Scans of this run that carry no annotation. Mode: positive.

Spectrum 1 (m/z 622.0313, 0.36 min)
-----
622.028: 100%,
393.973: 17%,
186.962: 12%,
270.918: 12%,
244.984: 12%,
245.935: 11%,
540.015: 11%,
548.516: 10%,
225.929: 10%,
292.920: 10%,
349.960: 10%,
166.003: 9%,
365.038: 9%,
168.921: 9%,
309.793: 7%,
395.849: 7%,
247.939: 7%,
266.913: 7%,
288.943: 6%,
291.938: 6%,
317.172: 6%,
355.103: 6%,
227.988: 6%,
290.933: 6%,
342.904: 6%,
540.996: 6%,
586.520: 6%,
601.568: 6%,
373.970: 5%,
164.964: 5%,
246.927: 5%,
260.862: 5%,
154.877: 5%,
244.917: 5%,
531.057: 4%,
387.011: 4%
-----

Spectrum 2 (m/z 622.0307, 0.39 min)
-----
622.030: 100%,
350.381: 10%,
214.993: 10%,
540.000: 10%,
457.983: 9%,
607.828: 9%,
311.948: 8%,
309.941: 8%,
250.912: 8%,
241.941: 7%,
558.013: 7%,
224.963: 7%,
328.823: 6%,
351.966: 6%,
227.931: 6%,
523.992: 6%,
183.952: 6%,
193.862: 6%,
270.921: 6%,
354.787: 6%,
583.755: 6%,
290.009: 5%,
413.973: 5%,
512.853: 5%,
354.939: 4%,
269.944: 4%,
612.410: 4%
-----

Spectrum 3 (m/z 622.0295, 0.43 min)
-----
622.033: 100%,
208.961: 17%,
349.973: 11%,
329.960: 11%,
558.022: 10%,
212.927: 9%,
229.923: 8%,
517.320: 8%,
476.050: 8%,
510.351: 8%,
415.972: 7%,
286.891: 7%,
448.890: 7%,
542.043: 7%,
350.927: 6%,
321.938: 6%,
529.776: 6%,
218.749: 5%,
218.872: 5%,
370.955: 5%,
425.398: 5%,
540.007: 5%,
541.002: 4%,
245.941: 4%
-----

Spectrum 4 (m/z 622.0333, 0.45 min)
-----
622.029: 100%,
309.953: 16%,
601.847: 12%,
540.016: 9%,
243.940: 8%,
395.354: 8%,
392.974: 8%,
200.034: 7%,
475.923: 7%,
601.635: 7%,
310.983: 7%,
229.920: 6%,
457.993: 6%,
245.946: 5%
-----

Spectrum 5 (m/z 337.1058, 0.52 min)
-----
337.106: 100%,
313.234: 13%,
220.012: 11%,
234.934: 11%,
276.875: 10%,
292.133: 10%,
232.977: 9%,
294.903: 9%,
230.861: 9%,
312.379: 9%,
331.870: 7%,
246.836: 5%,
313.146: 5%
-----

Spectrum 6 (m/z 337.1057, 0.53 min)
-----
337.108: 100%,
280.980: 14%,
256.037: 12%,
260.931: 11%,
318.898: 11%,
265.914: 11%,
323.012: 10%,
293.079: 10%,
174.992: 9%,
208.913: 8%,
186.970: 8%,
276.950: 8%,
81.030: 7%,
203.107: 7%,
255.880: 7%,
195.013: 6%,
264.918: 6%,
297.893: 6%,
218.868: 5%
-----

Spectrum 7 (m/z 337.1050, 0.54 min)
-----
247.012: 100%,
305.163: 87%,
245.898: 83%,
206.045: 80%,
203.873: 77%,
331.888: 70%,
177.001: 67%,
321.212: 60%,
258.891: 57%,
141.001: 40%,
249.081: 40%
-----

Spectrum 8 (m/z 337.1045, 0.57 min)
-----
337.102: 100%,
200.993: 10%,
255.009: 9%,
313.897: 9%,
276.857: 8%,
317.146: 8%,
199.036: 8%,
276.825: 8%,
316.131: 8%,
335.153: 7%,
273.081: 6%,
308.893: 6%,
308.972: 6%,
128.984: 5%,
209.968: 4%,
233.075: 4%
-----

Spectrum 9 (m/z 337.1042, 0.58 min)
-----
337.108: 100%,
258.204: 35%,
246.270: 11%,
266.009: 10%,
312.118: 9%,
296.133: 9%,
332.691: 8%,
170.917: 7%,
234.960: 7%,
290.891: 7%,
270.085: 5%,
278.888: 5%,
290.072: 5%,
277.140: 5%
-----

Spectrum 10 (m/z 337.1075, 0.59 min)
-----
337.105: 100%,
263.998: 12%,
318.079: 9%,
273.098: 8%,
301.955: 8%
-----

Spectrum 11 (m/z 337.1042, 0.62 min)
-----
337.106: 100%,
322.386: 16%,
282.882: 12%,
330.856: 12%,
222.949: 11%,
270.947: 11%,
218.978: 9%,
299.945: 9%,
319.246: 9%,
197.880: 9%,
291.905: 9%,
165.906: 8%,
218.866: 8%,
335.175: 8%,
295.033: 7%,
301.927: 7%,
266.992: 6%,
302.939: 5%,
292.086: 5%,
273.034: 5%
-----

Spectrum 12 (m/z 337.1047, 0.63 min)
-----
337.107: 100%,
204.001: 12%,
170.974: 12%,
291.889: 10%,
251.944: 9%,
311.096: 8%,
318.129: 8%,
204.023: 7%,
149.060: 7%,
290.871: 7%,
235.906: 6%
-----

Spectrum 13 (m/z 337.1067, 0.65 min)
-----
337.109: 100%,
173.983: 7%,
157.073: 7%,
236.134: 7%,
257.936: 7%,
255.095: 6%,
196.852: 6%,
211.859: 6%,
240.167: 5%,
235.056: 4%,
286.925: 4%
-----

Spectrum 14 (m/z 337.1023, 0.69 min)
-----
337.103: 100%,
143.999: 14%,
316.118: 12%,
333.771: 12%,
184.957: 11%,
305.240: 10%,
258.883: 10%,
109.101: 8%,
287.051: 8%,
292.034: 8%,
313.194: 8%,
319.278: 8%,
274.996: 7%,
331.166: 7%,
331.257: 6%,
232.833: 5%,
317.165: 5%
-----

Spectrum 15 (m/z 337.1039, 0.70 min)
-----
337.105: 100%,
223.088: 11%,
233.018: 9%,
132.981: 8%,
297.097: 8%,
226.899: 8%,
236.877: 7%,
281.241: 7%,
294.822: 7%,
313.902: 7%,
236.933: 5%,
252.957: 5%,
196.900: 5%
-----

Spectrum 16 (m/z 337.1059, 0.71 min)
-----
337.105: 100%,
252.844: 14%,
295.967: 11%,
287.023: 10%,
162.989: 10%,
196.892: 8%,
149.060: 8%,
252.010: 7%,
246.917: 7%,
252.890: 7%,
301.224: 6%,
221.986: 6%,
332.857: 6%,
278.131: 4%
-----

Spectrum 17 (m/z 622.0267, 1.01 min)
-----
622.023: 100%,
358.390: 12%,
453.747: 8%,
123.996: 8%,
475.998: 7%,
311.947: 7%,
539.162: 6%,
487.454: 6%,
455.977: 6%,
540.016: 6%,
532.817: 5%,
562.859: 5%,
602.019: 5%,
322.836: 4%,
201.958: 4%,
456.962: 4%,
477.973: 4%,
478.990: 4%,
528.768: 4%
-----

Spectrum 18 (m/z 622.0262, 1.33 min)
-----
622.019: 100%,
287.952: 24%,
333.042: 16%,
365.815: 16%,
329.965: 14%,
500.802: 13%,
245.931: 12%,
290.927: 12%,
558.058: 11%,
270.925: 11%,
191.963: 9%,
243.948: 9%,
212.920: 9%,
217.987: 9%,
393.967: 9%,
373.957: 8%,
478.002: 8%,
540.000: 8%,
383.694: 8%,
475.974: 8%,
314.788: 7%,
267.148: 7%,
308.884: 6%,
539.846: 6%,
452.908: 5%,
474.929: 5%,
540.747: 5%,
541.003: 5%
-----

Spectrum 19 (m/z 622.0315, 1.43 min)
-----
622.031: 100%,
288.920: 15%,
477.986: 15%,
481.384: 12%,
207.959: 12%,
289.946: 12%,
333.148: 11%,
332.937: 10%,
393.987: 10%,
281.290: 10%,
415.987: 10%,
495.849: 10%,
147.045: 9%,
518.800: 9%,
541.018: 9%,
394.031: 9%,
168.003: 8%,
204.015: 7%,
290.935: 7%,
537.866: 6%,
584.341: 5%
-----

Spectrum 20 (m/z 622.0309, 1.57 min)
-----
622.033: 100%,
162.970: 17%,
540.033: 16%,
329.951: 14%,
207.945: 13%,
358.356: 13%,
396.953: 12%,
477.003: 12%,
434.785: 12%,
505.953: 12%,
558.008: 12%,
206.972: 11%,
452.392: 11%,
517.708: 10%,
270.942: 10%,
168.946: 9%,
287.949: 9%,
331.949: 9%,
347.977: 9%,
386.968: 9%,
388.887: 9%,
178.061: 8%,
385.192: 8%,
274.978: 7%,
434.755: 7%,
487.949: 7%,
245.938: 6%,
519.273: 5%
-----

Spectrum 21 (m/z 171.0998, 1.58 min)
-----
171.098: 100%,
150.013: 11%,
148.943: 11%,
134.942: 11%,
155.052: 11%,
117.035: 10%,
118.008: 10%,
160.024: 8%,
117.955: 8%
-----

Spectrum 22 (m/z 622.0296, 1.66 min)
-----
622.029: 100%,
288.950: 11%,
309.941: 10%,
455.986: 9%,
546.750: 9%,
557.312: 8%,
223.935: 7%,
251.916: 7%,
167.936: 7%,
227.935: 7%,
243.940: 7%,
478.003: 6%,
209.988: 6%,
545.758: 5%,
483.714: 5%,
208.921: 4%,
266.849: 3%,
540.018: 3%
-----

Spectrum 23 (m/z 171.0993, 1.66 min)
-----
171.100: 100%,
84.958: 16%,
148.019: 8%,
132.001: 7%,
130.008: 6%,
167.009: 6%,
124.074: 5%
-----

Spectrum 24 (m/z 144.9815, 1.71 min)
-----
121.965: 100%,
131.961: 25%,
128.950: 13%,
127.016: 10%,
84.960: 9%,
125.060: 8%,
127.041: 8%,
123.967: 7%,
121.925: 7%
-----

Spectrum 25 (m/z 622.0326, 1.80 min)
-----
622.032: 100%,
289.943: 17%,
269.944: 9%,
598.792: 8%,
371.959: 7%,
405.373: 7%,
558.017: 7%,
455.917: 7%,
478.925: 7%,
579.195: 7%,
301.917: 6%,
557.968: 6%,
177.065: 6%,
465.129: 6%,
526.844: 6%,
592.973: 6%,
229.988: 6%,
147.967: 5%,
210.919: 5%,
242.926: 5%,
409.475: 5%,
541.698: 5%,
594.275: 5%,
274.933: 5%,
309.956: 5%,
530.035: 5%,
203.856: 4%,
530.715: 4%,
606.994: 4%,
520.833: 3%
-----

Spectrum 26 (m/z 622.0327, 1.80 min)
-----
622.035: 100%,
539.988: 13%,
431.935: 12%,
521.478: 11%,
177.060: 11%,
483.166: 8%,
496.742: 8%,
385.300: 8%,
522.102: 8%,
495.882: 7%,
524.932: 7%,
405.021: 7%,
522.293: 7%,
550.848: 7%,
267.941: 6%,
438.919: 6%,
167.936: 6%,
245.936: 6%,
284.789: 6%,
520.870: 6%,
528.944: 6%,
482.778: 6%,
352.185: 5%,
406.864: 5%,
549.956: 5%,
395.904: 5%,
516.970: 5%,
329.968: 5%,
411.097: 5%,
596.811: 5%,
243.964: 4%,
345.985: 4%,
204.975: 4%,
269.938: 4%,
435.070: 4%,
440.793: 4%
-----

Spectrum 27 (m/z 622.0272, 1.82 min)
-----
622.032: 100%,
461.834: 15%,
477.991: 15%,
331.887: 13%,
491.972: 12%,
207.884: 11%,
619.147: 10%,
492.673: 10%,
416.989: 9%,
307.961: 8%,
433.983: 8%,
489.489: 8%,
327.990: 8%,
393.974: 8%,
478.221: 7%,
186.989: 6%,
207.060: 6%,
208.956: 6%,
455.976: 6%,
245.937: 5%,
386.953: 5%,
528.798: 5%,
539.995: 5%
-----

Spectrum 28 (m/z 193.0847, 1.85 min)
-----
193.085: 100%,
131.025: 23%,
133.987: 21%,
177.055: 21%,
153.948: 19%,
186.828: 19%,
165.993: 19%,
104.008: 18%,
135.037: 15%,
146.018: 15%,
171.984: 14%,
174.000: 14%,
191.036: 14%,
132.964: 14%,
151.072: 13%,
156.986: 12%,
190.002: 11%,
189.042: 10%,
134.058: 9%,
105.032: 8%
-----

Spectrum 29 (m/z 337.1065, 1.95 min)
-----
337.105: 100%,
260.041: 14%,
219.081: 11%,
290.935: 11%,
298.893: 11%,
307.895: 11%,
314.907: 9%,
230.024: 8%,
315.355: 8%,
319.294: 8%,
263.901: 7%,
301.050: 7%,
313.877: 7%,
304.913: 6%,
333.777: 4%,
325.060: 4%
-----

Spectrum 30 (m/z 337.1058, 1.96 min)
-----
337.104: 100%,
288.968: 9%,
335.190: 8%,
216.119: 7%,
225.046: 7%,
81.067: 7%,
84.959: 7%,
332.069: 6%,
270.126: 6%,
328.151: 6%,
273.034: 6%,
276.953: 6%,
312.206: 6%,
313.254: 6%,
294.015: 6%,
328.933: 6%,
196.071: 5%,
261.041: 5%,
317.124: 5%
-----

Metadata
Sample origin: Citrus sinensis
Mass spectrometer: maXis 4G
Material: leaf
Extract: ethanol
Strain: Valencia orange
Project: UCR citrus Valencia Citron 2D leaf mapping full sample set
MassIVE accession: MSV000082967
